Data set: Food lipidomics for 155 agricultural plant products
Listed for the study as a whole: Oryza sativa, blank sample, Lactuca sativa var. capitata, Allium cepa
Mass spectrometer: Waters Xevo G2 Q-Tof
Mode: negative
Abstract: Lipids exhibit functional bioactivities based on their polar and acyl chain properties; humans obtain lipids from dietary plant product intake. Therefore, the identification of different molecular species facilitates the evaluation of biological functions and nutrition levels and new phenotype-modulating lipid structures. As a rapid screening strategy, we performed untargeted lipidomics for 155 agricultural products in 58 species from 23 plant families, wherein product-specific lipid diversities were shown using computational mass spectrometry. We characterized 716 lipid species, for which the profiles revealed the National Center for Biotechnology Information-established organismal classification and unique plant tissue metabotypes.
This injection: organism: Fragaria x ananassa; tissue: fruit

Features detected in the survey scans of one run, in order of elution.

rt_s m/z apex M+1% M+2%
533 142.885 4.0e2 - -
533 123.057 2.8e2 - -
533 199.811 1.8e2 - -
533 130.043 1.3e2 - -
533 219.846 4.7e2 - -
533 322.715 3.3e2 - -
533 245.944 1.1e2 - -
534 695.465 3.7e2 - -
534 177.908 9.2e1 - -
534 146.971 2.6e2 - -
534 142.040 2.2e2 - -
534 101.932 2.0e2 - -
534 243.897 1.8e2 - -
534 134.038 1.7e2 - -
534 693.461 1.7e2 - -
534 671.471 2.3e2 - -
534 151.045 1.1e2 - -
535 157.048 9.6e1 - -
535 146.967 2.4e2 - -
535 199.802 1.7e2 - -
535 263.891 1.2e2 - -
535 284.758 1.0e2 - -
536 324.712 1.1e2 - -
536 127.051 2.1e2 - -
537 136.054 3.2e2 - -
537 199.808 2.0e2 - -
537 430.630 9.4e1 - -
537 134.032 3.2e2 - -
537 221.843 2.5e2 - -
537 138.032 1.2e2 - -
537 121.036 3.8e2 - -
537 669.440 2.8e2 - -
538 139.006 2.8e2 - -
538 671.468 2.1e2 - -
538 137.011 1.1e2 - -
538 195.815 2.9e2 - -
538 201.957 2.1e2 - -
538 106.042 1.6e2 - -
538 130.044 1.3e2 - -
538 124.061 1.1e2 - -
